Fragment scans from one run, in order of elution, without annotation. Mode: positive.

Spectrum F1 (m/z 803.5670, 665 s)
123.0425:5 184.0741:15 185.0767:3 193.0818:3 237.1140:3 251.1281:5 255.1218:5 277.1771:3 337.2803:4 800.5733:5 801.5489:10 803.5674:100

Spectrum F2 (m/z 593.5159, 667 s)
81.0695:3 83.0860:3 95.0863:8 109.1018:9 119.0859:3 123.1167:4 137.1335:5 147.1175:3 163.1474:3 175.1487:3 239.2386:6 245.2266:8 257.2489:5 263.2383:11 313.2753:100 314.2787:23 337.2753:65 338.2779:18 339.2823:4 575.5047:31 576.5126:11 577.5124:3

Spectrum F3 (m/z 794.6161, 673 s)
123.0444:3 184.0750:2 197.0802:2 237.1056:1 637.4773:3 792.0178:2 792.5577:2 794.6136:100

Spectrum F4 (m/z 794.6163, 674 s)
184.0721:1 592.5665:1 637.4841:1 791.5516:2 792.5725:2 794.6148:100

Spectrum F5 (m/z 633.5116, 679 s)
123.0418:2 193.0857:4 209.0795:3 237.1115:3 255.1199:3 267.1351:2 305.1793:3 307.1526:2 313.2767:4 321.2396:7 323.2556:2 329.1625:3 337.2769:3 339.2903:4 341.3065:3 365.2556:2 379.2846:2 630.5592:6 631.4119:4 631.4941:11 631.5716:4 633.5092:100

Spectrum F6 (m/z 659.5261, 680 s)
123.0414:2 137.0566:1 183.0618:2 195.0626:1 197.0809:3 209.0788:1 237.1082:2 247.1349:1 251.1267:1 264.2706:1 319.2260:1 321.2447:2 323.1522:2 323.2549:1 339.2924:2 377.2802:2 495.2660:1 603.5410:1 656.4919:1 657.3643:2 657.5101:16 659.5267:100

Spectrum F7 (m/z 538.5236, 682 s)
123.0425:3 252.2705:11 253.2713:3 264.2705:100 265.2733:20 266.2785:2 282.2808:23 283.2841:4

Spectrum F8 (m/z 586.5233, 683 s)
306.2812:100 307.2839:23 308.2856:2 324.2918:19 325.2953:5

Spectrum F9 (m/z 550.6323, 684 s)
115.9643:1 123.0423:2 179.0686:1 193.0844:1 221.1128:1 223.0969:1 298.3484:3 299.3503:1 307.1518:1 339.1449:1 367.1715:1 431.2774:1 547.3147:1 547.3636:1 547.4036:1 548.3424:1 548.3889:1 548.6161:1 550.6325:100

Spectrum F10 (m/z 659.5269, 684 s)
123.0448:2 137.0579:2 197.0762:2 223.0935:2 237.1147:2 295.1207:2 321.2426:10 322.2522:2 323.2596:2 339.2902:4 341.1590:2 351.1740:2 377.2622:4 378.2717:2 551.3289:2 656.4269:2 656.6873:3 657.3611:2 657.4446:3 657.5087:12 657.5798:5 659.5272:100

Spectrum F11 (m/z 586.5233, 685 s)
306.2814:100 307.2845:24 308.2871:3 324.2919:17 325.2947:4

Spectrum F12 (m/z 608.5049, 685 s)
123.0406:2 181.0844:1 197.0806:1 209.0808:1 235.1300:1 237.1102:1 251.1266:1 253.0728:1 283.2641:1 303.2314:1 306.2795:2 307.1520:1 307.2901:1 323.1430:1 328.2646:4 329.2652:1 339.1456:1 381.1596:1 605.4276:2 606.4348:2 606.6979:1 608.5051:100

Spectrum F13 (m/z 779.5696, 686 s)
123.0428:3 154.0562:2 181.0877:2 184.0760:14 193.0828:2 209.0806:2 297.1389:2 309.1760:2 355.0782:2 366.1282:2 375.2552:2 385.1845:2 423.2041:2 455.2192:3 456.2218:2 457.2300:3 459.2485:3 473.2294:4 474.2386:2 776.5154:2 777.5572:5 779.5676:100

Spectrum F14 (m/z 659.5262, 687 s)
123.0423:5 181.0845:4 193.0848:3 195.0979:4 197.0795:5 209.0789:5 221.1118:4 321.2457:7 339.2946:3 351.1853:3 369.2007:3 377.2646:7 379.2851:6 588.4748:5 599.5438:4 656.4343:5 657.1887:5 657.4303:4 657.5115:16 657.5820:10 659.5250:100

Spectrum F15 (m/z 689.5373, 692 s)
123.0433:3 179.1031:2 181.0823:2 197.0810:3 253.1051:4 253.1362:2 343.1740:2 613.5412:2 627.5776:2 628.5804:2 633.5043:4 686.4481:8 686.5563:5 686.6084:2 687.3713:2 687.4214:6 687.5558:3 689.5375:100

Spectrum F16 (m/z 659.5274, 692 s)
123.0434:3 137.0594:3 177.0951:2 209.0822:4 283.1185:3 317.1777:3 321.1772:2 329.1548:2 377.2717:2 413.1796:3 551.3382:3 656.9464:2 657.3403:4 657.4479:3 657.5098:8 657.5713:5 659.5234:100

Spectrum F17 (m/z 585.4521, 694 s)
137.0583:12 209.0782:11 221.1137:9 237.1136:8 251.1272:8 255.2363:6 381.1982:6 558.0182:6 582.2899:7 583.2870:10 585.4534:100

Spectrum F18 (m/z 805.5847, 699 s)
211.0979:3 521.3129:7 523.3240:16 525.3386:3 639.4988:38 640.5035:7 641.4982:3 803.3958:3 805.5878:100

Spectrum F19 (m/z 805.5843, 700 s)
268.1296:2 521.3109:11 522.3145:4 523.3254:4 525.3419:4 639.5016:24 640.5035:10 641.5128:2 802.5265:2 803.5665:3 805.5830:100

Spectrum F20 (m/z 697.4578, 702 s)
80.9492:22 115.0715:5 123.0402:8 179.0677:6 181.0848:5 197.0755:6 209.0782:7 223.0929:7 227.0756:5 237.1156:7 249.1178:5 311.1861:7 367.1730:6 639.5006:100 640.5015:52 641.5161:13 694.4846:5 695.3918:11

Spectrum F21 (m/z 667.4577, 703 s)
121.0621:3 132.9913:2 137.0569:3 179.0678:3 181.0842:4 193.0848:4 197.0784:2 235.1314:3 253.1030:2 283.2680:3 307.1571:3 309.1306:3 311.3009:5 601.4809:5 664.4672:4 664.5740:5 665.3722:3 665.4484:6 665.5609:6 667.4551:100

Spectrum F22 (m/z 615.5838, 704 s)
123.0439:2 133.0994:2 137.0574:2 179.1061:2 181.0855:2 197.0835:3 211.0961:2 217.1062:3 253.1061:2 255.1209:2 267.0867:2 269.1292:2 311.1505:3 368.1819:2 613.3349:4 613.4391:2 613.5525:22 615.5829:100

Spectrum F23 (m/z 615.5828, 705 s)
123.0410:2 179.0721:1 179.1061:2 181.0811:1 183.0626:1 193.0846:1 205.0829:1 217.1033:2 237.1126:2 291.1593:1 295.1165:1 295.1475:1 311.1451:1 329.1600:1 431.2806:1 613.3219:2 613.3958:1 613.4740:1 613.5563:16 615.5840:100

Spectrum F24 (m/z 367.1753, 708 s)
123.0432:79 163.0700:28 177.0921:35 179.0666:44 179.1077:42 181.0845:43 183.0640:48 193.0832:74 203.0483:41 221.1163:36 223.0951:31 237.1100:91 293.1388:29 295.1186:35 307.1233:29 307.1584:59 309.1617:33 365.1608:77 365.1957:100 367.1714:53

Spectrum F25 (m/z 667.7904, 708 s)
123.0413:4 137.0585:3 181.0878:3 211.0964:2 237.1102:3 249.1106:3 251.1256:2 295.1559:4 311.2979:5 325.1652:3 339.2961:2 351.2193:2 409.2193:2 409.2633:2 421.2336:3 601.4877:3 602.4782:2 664.4824:3 665.3566:3 665.4429:5 665.5320:3 667.7913:100

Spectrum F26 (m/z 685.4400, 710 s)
121.0601:2 139.0770:1 181.0824:1 195.1001:1 197.0768:1 219.1008:1 235.1318:2 237.1116:2 251.0847:1 682.2084:1 682.4057:1 682.4659:1 683.3658:2 683.4288:5 683.5454:2 683.6043:3 685.4413:100

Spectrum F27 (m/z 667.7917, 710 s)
123.0404:2 181.0847:3 195.0984:2 209.0802:2 237.1095:3 251.1290:3 253.1072:2 311.2977:4 335.2202:2 351.1827:2 365.1065:3 369.1890:3 397.1926:3 439.2103:2 441.2062:3 496.2752:3 552.3432:3 584.5066:3 664.5603:2 665.4395:3 665.5655:2 667.7918:100

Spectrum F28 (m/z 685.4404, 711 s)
685.4400:100

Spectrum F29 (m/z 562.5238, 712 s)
282.2818:9 300.2908:3 306.2813:100 307.2848:22 324.2910:20 325.2957:4 559.5203:10 560.5208:5

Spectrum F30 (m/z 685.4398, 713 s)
685.4398:100

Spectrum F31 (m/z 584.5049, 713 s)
62.0593:4 123.0427:9 137.0595:6 161.0925:6 193.0834:4 209.0818:6 237.1090:6 306.2810:60 307.2809:5 308.2974:98 309.2928:6 323.1467:5 324.2900:15 326.3068:31 329.1555:4 337.1232:5 349.1957:5 526.2634:4 581.2885:8 581.3743:10 582.3715:8 584.5045:100

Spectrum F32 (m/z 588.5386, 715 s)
62.0618:3 97.1024:2 121.1025:2 181.0854:2 209.0815:2 306.2815:100 307.2848:26 308.2969:65 309.2980:14 311.1505:2 324.2918:20 325.2964:8 326.3077:19 327.3116:5 585.4898:2

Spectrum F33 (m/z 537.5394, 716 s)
281.2971:18 282.2814:100 283.2850:22 299.3079:22 300.3122:5 537.5375:3

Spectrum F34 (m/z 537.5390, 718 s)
281.2975:16 282.2812:100 283.2845:18 284.2883:2 299.3079:18 300.3113:3 537.5379:2

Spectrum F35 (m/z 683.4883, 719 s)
90.9787:4 615.4998:100 616.5054:37 617.5062:10

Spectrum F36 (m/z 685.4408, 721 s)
123.0416:8 125.0227:3 137.0577:6 181.0832:3 253.1180:3 255.1245:4 313.2791:4 615.5018:94 616.5016:36 617.5054:10 683.3162:4 683.4350:5 683.6118:5 685.4390:100

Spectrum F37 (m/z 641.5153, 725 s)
117.9597:5 195.0966:5 207.1004:5 237.1222:5 283.2656:9 311.2995:9 325.1666:4 335.1895:5 369.1974:5 638.6116:5 639.4047:12 639.6241:4 641.5156:100

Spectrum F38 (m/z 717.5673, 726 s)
123.0427:3 137.0566:4 329.1609:3 381.1907:3 463.3185:3 465.3731:4 714.5065:4 715.3796:3 715.6166:4 717.5645:100

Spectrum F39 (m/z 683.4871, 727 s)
90.9763:4 123.0433:5 209.0775:5 221.1177:5 237.1074:4 249.1099:4 313.2768:4 380.2419:4 438.2870:4 525.8577:4 615.4958:100 616.5034:45 617.4996:10 680.3715:4 681.4566:6

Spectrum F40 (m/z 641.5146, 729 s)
123.0420:5 237.1115:6 237.1509:6 283.2660:20 284.2701:5 293.1366:6 295.1562:5 309.1288:4 311.2910:10 337.2080:11 340.1469:4 638.6141:5 639.3303:12 639.4045:19 641.5142:100

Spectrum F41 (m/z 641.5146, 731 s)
123.0416:9 137.0577:6 139.0754:5 179.1073:6 181.0829:7 207.1035:7 217.1069:5 223.0973:7 253.1078:7 283.2620:19 295.1549:7 311.2924:12 329.1581:7 337.2726:5 339.2871:10 361.2777:5 638.6082:11 639.3388:10 639.3918:9 639.6245:10 641.5132:100

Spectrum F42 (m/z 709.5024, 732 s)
90.9757:3 237.1113:3 253.1460:3 339.2958:2 591.3851:2 641.5150:100 642.5188:35 643.5208:8 706.1431:3 706.4828:11 706.8229:6 707.4532:4

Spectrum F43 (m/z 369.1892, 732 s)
123.0432:100 125.0216:45 139.0714:27 179.0683:26 179.1052:26 181.0840:38 183.0631:34 209.0800:43 219.1338:27 221.1202:35 223.0977:26 235.0967:26 237.1083:47 251.1310:25 367.1686:27 367.2066:43 369.1903:29

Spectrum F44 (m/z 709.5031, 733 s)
181.0852:5 211.0920:10 219.1388:5 237.1113:5 239.1301:5 641.5148:100 642.5146:52 643.5264:8 706.1467:21 706.4801:33 706.8162:24 707.1616:16 707.3934:8 707.4879:15 707.5558:5

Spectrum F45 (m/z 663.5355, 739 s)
193.0824:3 197.0747:3 209.0772:2 277.1507:2 291.1291:3 311.2992:8 323.1504:3 339.1426:2 409.2931:4 463.3571:57 464.3611:17 465.3578:4 495.2688:4 511.2538:3 607.4023:3 661.3436:2 661.3972:2 661.5101:4 663.5323:100

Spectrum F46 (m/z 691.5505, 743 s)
101.0606:4 107.9672:9 123.0437:5 127.1129:6 195.1047:4 197.0775:5 217.1058:6 223.0961:6 383.3200:11 384.3220:4 395.1678:4 405.3042:7 410.2844:4 435.3132:6 439.3795:5 461.3617:8 605.4793:80 606.4804:36 607.4907:6 689.4522:6 689.5383:7 691.5504:100

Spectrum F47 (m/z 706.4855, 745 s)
137.0590:2 138.0629:2 195.1005:3 223.0961:2 237.1107:4 255.1199:3 295.1522:2 303.1560:2 307.1525:2 311.1434:2 351.2279:2 359.1718:2 389.2582:2 399.2032:2 479.3593:2 495.2699:2 525.8462:2 641.5099:2 703.4216:3 703.5627:3 704.5516:4 706.4847:100

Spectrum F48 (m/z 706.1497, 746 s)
123.0412:5 181.0845:3 209.0778:3 235.1293:4 251.1272:2 267.1224:2 329.1608:2 355.1716:3 381.1549:2 479.3544:2 703.5602:4 706.1501:100

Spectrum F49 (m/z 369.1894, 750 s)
115.9665:37 123.0433:66 162.9974:34 163.0745:30 179.0702:33 179.1064:35 183.0635:30 197.0804:52 209.0804:54 221.1163:34 235.1296:35 237.1132:100 238.1168:34 283.2581:36 293.1401:45 309.1651:56 367.1784:72 367.2213:55 369.1916:37

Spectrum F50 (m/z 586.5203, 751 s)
123.0415:13 137.0591:6 179.0670:7 181.0850:11 183.0633:5 197.0797:5 209.0806:9 223.0968:7 235.1351:5 267.1155:5 295.1477:5 308.3018:6 309.2979:5 330.2726:6 337.1977:5 341.1613:7 583.2767:7 583.4649:5 586.5220:100

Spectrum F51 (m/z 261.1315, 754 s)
146.0721:4 147.0850:2 161.1003:3 189.0901:2 259.1165:3 261.1322:100

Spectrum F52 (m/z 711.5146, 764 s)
90.9764:4 179.1078:3 195.0990:3 378.1984:3 643.4623:5 643.5302:100 644.5317:55 645.5347:14 708.4692:3 709.1666:3 709.3502:4 709.3882:4 709.4950:5

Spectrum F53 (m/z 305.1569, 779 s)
91.0545:4 249.1115:11 303.1430:13 305.1574:100

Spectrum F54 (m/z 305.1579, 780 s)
167.9933:4 193.0855:3 249.1077:3 303.1431:13 305.1566:100

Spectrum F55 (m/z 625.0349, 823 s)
393.9711:2 455.9878:2 475.9940:3 477.9895:5 540.0059:12 558.0164:4 622.0290:100 623.0316:18

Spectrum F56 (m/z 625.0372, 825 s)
393.9709:2 455.9877:2 475.9930:2 477.9893:4 540.0060:11 558.0158:4 622.0289:100 623.0323:18

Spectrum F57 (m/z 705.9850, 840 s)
582.0182:4 602.0226:5 622.0382:10 644.0095:100 645.0157:13 705.9825:24

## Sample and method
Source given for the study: food metagenome
MS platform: maXis
Preparation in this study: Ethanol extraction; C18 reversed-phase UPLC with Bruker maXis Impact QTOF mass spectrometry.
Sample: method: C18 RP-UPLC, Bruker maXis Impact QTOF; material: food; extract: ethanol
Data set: ONR - Human Diet - QTOF
